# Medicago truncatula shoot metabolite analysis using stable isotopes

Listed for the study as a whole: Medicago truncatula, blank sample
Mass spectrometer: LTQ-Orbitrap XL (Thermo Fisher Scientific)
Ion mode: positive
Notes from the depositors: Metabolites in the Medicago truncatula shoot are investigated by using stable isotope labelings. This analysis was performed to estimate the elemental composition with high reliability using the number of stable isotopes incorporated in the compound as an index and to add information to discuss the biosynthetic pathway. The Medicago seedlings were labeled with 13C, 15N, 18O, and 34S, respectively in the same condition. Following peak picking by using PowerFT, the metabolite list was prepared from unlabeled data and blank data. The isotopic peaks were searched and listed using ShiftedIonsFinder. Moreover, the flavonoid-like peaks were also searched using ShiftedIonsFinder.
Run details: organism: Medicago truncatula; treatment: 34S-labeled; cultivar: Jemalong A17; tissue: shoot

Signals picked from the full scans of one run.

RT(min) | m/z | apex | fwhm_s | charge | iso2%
7.09 | 189.076 | 2.6e5 | 6 | - | -
7.09 | 308.081 | 2.5e5 | 6 | - | -
7.09 | 182.065 | 2.5e5 | 4 | - | -
7.09 | 305.087 | 2.5e5 | 6 | - | -
7.09 | 233.113 | 2.4e5 | 4 | - | -
7.09 | 360.140 | 2.3e5 | 4 | - | -
7.09 | 219.134 | 2.3e5 | 4 | - | -
7.09 | 271.177 | 2.3e5 | 4 | - | -
7.09 | 175.060 | 2.2e5 | 9 | - | -
7.09 | 455.151 | 2.2e5 | 6 | - | -
7.09 | 151.097 | 2.1e5 | 6 | - | -
7.09 | 307.079 | 2.1e5 | 6 | - | -
7.09 | 617.152 | 2.0e5 | 6 | - | -
7.09 | 312.130 | 2.0e5 | 7 | - | -
7.09 | 287.076 | 1.9e5 | 6 | - | -
7.09 | 667.170 | 1.8e5 | 6 | - | -
7.09 | 171.065 | 1.4e5 | 6 | - | -
7.09 | 128.082 | 1.4e5 | 4 | - | -
7.09 | 374.166 | 1.3e5 | 6 | - | -
7.09 | 305.083 | 1.2e5 | 10 | - | -
7.09 | 233.077 | 1.2e5 | 6 | - | -
7.09 | 401.177 | 1.1e5 | 7 | - | -
7.09 | 214.032 | 1.1e5 | 6 | - | -
7.09 | 148.108 | 9.8e4 | 6 | - | -
7.12 | 343.198 | 2.7e5 | 10 | 1 | -
7.12 | 162.018 | 1.6e5 | 10 | - | -
7.12 | 400.182 | 1.1e5 | 6 | - | -
7.14 | 440.177 | 3.6e5 | 6 | 1 | -
7.14 | 342.176 | 3.0e5 | 7 | - | -
7.14 | 386.202 | 2.5e5 | 6 | - | -
7.14 | 430.192 | 2.2e5 | 6 | - | -
7.14 | 170.034 | 1.9e5 | 13 | - | -
7.14 | 328.160 | 1.6e5 | 9 | - | -
7.14 | 323.029 | 1.2e5 | 20 | - | -
7.16 | 195.088 | 4.3e5 | 16 | - | -
7.16 | 460.203 | 4.0e5 | 7 | 1 | -
7.16 | 342.140 | 2.7e5 | 9 | - | -
7.16 | 152.071 | 2.4e5 | 6 | 1 | -
7.16 | 119.083 | 1.3e5 | 6 | - | -
7.16 | 235.013 | 1.3e5 | 24 | - | -
7.16 | 369.151 | 1.2e5 | 13 | - | -
7.16 | 400.218 | 1.1e5 | 6 | - | -
7.19 | 158.118 | 4.8e5 | 4 | - | -
7.19 | 171.149 | 3.9e5 | 32 | - | -
7.19 | 339.060 | 1.4e5 | 19 | - | -
7.19 | 326.145 | 1.4e5 | 20 | - | -
7.19 | 231.098 | 1.2e5 | 13 | - | -
7.21 | 308.091 | 6.8e5 | 13 | 1 | -
7.21 | 254.123 | 6.0e5 | 17 | 1 | -
7.21 | 259.079 | 4.7e5 | 15 | 1 | -
7.21 | 275.053 | 3.6e5 | 13 | - | -
7.21 | 237.097 | 3.0e5 | 15 | - | -
7.21 | 163.133 | 2.3e5 | 525 | - | -
7.24 | 139.050 | 2.0e5 | 7 | - | -
7.24 | 124.526 | 1.3e5 | 37 | - | -
7.24 | 332.069 | 1.3e5 | 12 | - | -
7.31 | 217.130 | 5.0e5 | 8 | 1 | -
7.31 | 247.129 | 1.5e5 | 8 | - | -
7.34 | 360.150 | 5.5e5 | 36 | 1 | -
7.37 | 315.228 | 4.5e5 | 15 | 1 | -
7.39 | 301.212 | 4.4e5 | 21 | 1 | -
7.39 | 155.043 | 1.4e5 | 36 | - | -
7.39 | 211.097 | 1.2e5 | 503 | - | -
7.45 | 102.055 | 5.2e5 | 7 | - | -
7.48 | 202.180 | 1.9e5 | 21 | 1 | -
7.51 | 183.992 | 9.9e4 | 18 | - | -
7.57 | 138.055 | 6.0e5 | 25 | - | -
7.57 | 125.986 | 2.3e5 | 31 | - | -
7.60 | 283.114 | 2.4e5 | 23 | 1 | -
7.75 | 256.139 | 3.3e5 | 62 | 1 | -
7.78 | 261.095 | 2.3e5 | 65 | - | -
7.81 | 239.113 | 3.0e5 | 62 | - | -
7.84 | 171.149 | 4.1e5 | 38 | - | -
7.87 | 195.088 | 4.8e5 | 74 | - | -
7.90 | 152.054 | 5.0e5 | 11 | - | -
7.93 | 307.079 | 3.8e5 | 71 | - | -
7.93 | 192.050 | 9.7e4 | 29 | - | -
7.96 | 116.510 | 9.7e4 | 23 | - | -
7.99 | 340.124 | 2.4e5 | 36 | - | -
8.02 | 235.181 | 1.1e5 | 162 | - | -
8.05 | 312.129 | 1.1e5 | 49 | - | -
8.08 | 222.061 | 1.2e5 | 33 | - | -
8.08 | 292.109 | 1.1e5 | 74 | - | -
8.11 | 150.058 | 4.3e5 | 29 | 1 | -
8.11 | 269.123 | 3.4e5 | 70 | 1 | -
8.23 | 314.181 | 3.7e5 | 68 | - | -
8.26 | 205.082 | 5.3e5 | 9 | - | -
8.36 | 256.129 | 1.1e5 | 58 | - | -
8.39 | 171.149 | 4.0e5 | 13 | - | -
8.39 | 263.088 | 2.0e5 | 38 | 1 | -
8.48 | 102.055 | 5.3e5 | 13 | - | -
8.55 | 158.118 | 5.1e5 | 15 | - | -
8.55 | 125.986 | 3.2e5 | 59 | - | -
8.55 | 158.003 | 1.4e5 | 139 | - | -
8.64 | 136.062 | 1.1e5 | 40 | - | -
8.64 | 205.085 | 1.0e5 | 12 | - | -
8.68 | 227.064 | 1.7e5 | 22 | 1 | -
8.78 | 158.118 | 6.9e5 | 12 | - | -
8.84 | 215.016 | 3.5e5 | 31 | - | -
8.88 | 210.061 | 3.4e5 | 35 | - | -
